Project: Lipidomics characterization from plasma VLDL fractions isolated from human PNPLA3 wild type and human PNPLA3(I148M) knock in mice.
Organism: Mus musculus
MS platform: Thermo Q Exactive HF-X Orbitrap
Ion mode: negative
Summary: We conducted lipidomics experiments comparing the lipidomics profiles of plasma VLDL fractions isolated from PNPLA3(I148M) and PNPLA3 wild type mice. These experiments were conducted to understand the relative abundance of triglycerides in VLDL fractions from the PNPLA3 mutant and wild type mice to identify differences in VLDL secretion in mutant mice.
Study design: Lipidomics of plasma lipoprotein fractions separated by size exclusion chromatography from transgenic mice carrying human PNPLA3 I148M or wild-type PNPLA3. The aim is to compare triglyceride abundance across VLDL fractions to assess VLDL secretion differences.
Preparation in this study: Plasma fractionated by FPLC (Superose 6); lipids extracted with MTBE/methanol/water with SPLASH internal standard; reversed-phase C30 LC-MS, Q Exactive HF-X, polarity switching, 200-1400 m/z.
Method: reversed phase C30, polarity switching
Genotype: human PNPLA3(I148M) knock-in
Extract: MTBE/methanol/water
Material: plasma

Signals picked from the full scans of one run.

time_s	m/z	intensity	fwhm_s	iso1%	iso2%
7	303.9137	1.9e5	8	-	-
7	275.0997	1.7e5	4	-	-
7	226.9655	1.4e5	6	-	-
7	247.1054	1.3e5	5	-	-
7	200.9191	1.1e5	4	-	-
7	343.0874	9.3e4	8	-	-
7	328.9043	7.5e4	4	-	-
8	844.9479	7.5e4	18	-	-
8	248.8263	5.5e4	4	-	-
9	554.8738	4.7e4	10	-	-
12	552.9423	4.5e4	9	-	-
12	212.9649	4.3e4	8	-	-
14	248.8292	5.9e4	28	-	-
17	394.8909	4.8e4	12	-	-
17	550.9454	4.6e4	20	-	-
18	258.9164	5.6e4	5	-	-
18	384.9356	4.9e4	9	-	-
18	244.0556	4.3e4	17	-	-
22	550.8798	4.9e4	11	-	-
24	622.8614	6.8e4	51	-	-
24	396.8913	5.2e4	8	-	-
24	508.8939	4.5e4	6	-	-
25	248.9493	1.2e5	9	-	-
25	237.9307	4.5e4	11	-	-
26	235.9332	4.8e4	14	-	-
26	486.9513	4.3e4	6	-	-
27	297.9853	5.0e4	4	-	-
28	390.8724	7.0e4	19	-	-
31	229.9978	4.4e4	7	-	-
32	384.9359	5.0e4	5	-	-
33	335.8913	4.3e4	8	-	-
33	249.0062	1.8e5	47	-	-
34	262.9896	5.7e4	32	-	-
34	235.9193	5.0e4	13	-	-
35	248.9495	1.3e5	25	-	-
35	514.8933	4.6e4	9	-	-
36	249.2145	6.1e4	7	-	-
36	260.9159	4.1e4	11	-	-
37	297.9853	7.1e4	24	-	-
37	229.0506	5.4e4	9	-	-
38	588.9001	6.9e4	52	-	-
38	346.9972	4.8e4	15	-	-
38	200.9190	4.7e4	17	-	-
38	288.9365	4.4e4	5	-	-
39	500.9066	5.9e4	38	-	-
39	466.9447	5.4e4	22	-	-
40	265.0716	6.9e4	36	-	-
40	239.0670	5.6e4	11	-	-
40	446.9060	5.5e4	11	-	-
43	304.9144	7.0e4	11	-	-
43	492.8557	4.4e4	6	-	-
43	329.1084	9.2e4	47	-	-
43	620.8640	8.9e4	21	-	-
45	331.9730	5.8e4	24	-	-
45	242.1765	5.1e4	28	-	-
45	390.8216	4.4e4	11	-	-
47	358.1068	9.8e4	56	-	-
47	844.9475	5.1e4	13	-	-
47	458.8947	4.7e4	25	-	-
47	349.8737	4.6e4	22	-	-
48	212.9648	6.0e4	37	-	-
48	346.8598	5.7e4	38	-	-
48	486.9528	4.3e4	13	-	-
49	618.8675	7.6e4	13	-	-
49	239.9029	6.6e4	15	-	-
49	554.8734	5.7e4	38	-	-
49	568.8925	5.2e4	8	-	-
50	384.9358	5.6e4	6	-	-
50	229.0507	5.5e4	15	-	-
50	200.9190	5.1e4	11	-	-
50	235.9194	4.9e4	6	-	-
53	339.9045	9.3e4	26	-	-
53	343.9950	4.9e4	13	-	-
53	229.9978	4.2e4	6	-	-
54	236.9297	1.5e5	10	-	-
54	424.8886	1.2e5	12	-	-
54	227.9064	1.1e5	4	-	-
54	303.9140	1.0e5	13	-	-
54	222.8976	8.9e4	36	-	-
54	250.9807	8.4e4	34	-	-
54	392.8198	5.5e4	14	-	-
54	312.0430	5.1e4	5	-	-
54	371.8764	4.2e4	17	-	-
55	562.8745	1.7e5	22	-	-
55	225.9082	1.5e5	13	-	-
55	378.9328	9.0e4	35	-	-
55	248.7298	6.9e4	36	-	-
56	337.9063	1.7e5	40	-	-
56	369.8785	9.0e4	25	-	-
58	224.9807	1.4e5	22	-	-
58	235.9191	1.1e5	13	-	-
58	260.9161	7.9e4	13	-	-
59	249.2141	8.2e4	18	-	-
60	254.0047	1.7e5	3	-	-
60	269.8442	1.5e5	4	-	-
60	320.9034	9.8e4	5	-	-
60	309.8955	8.9e4	5	-	-
60	240.9286	8.5e4	5	-	-
61	306.9194	1.7e5	6	-	-
61	218.9651	1.6e5	5	-	-
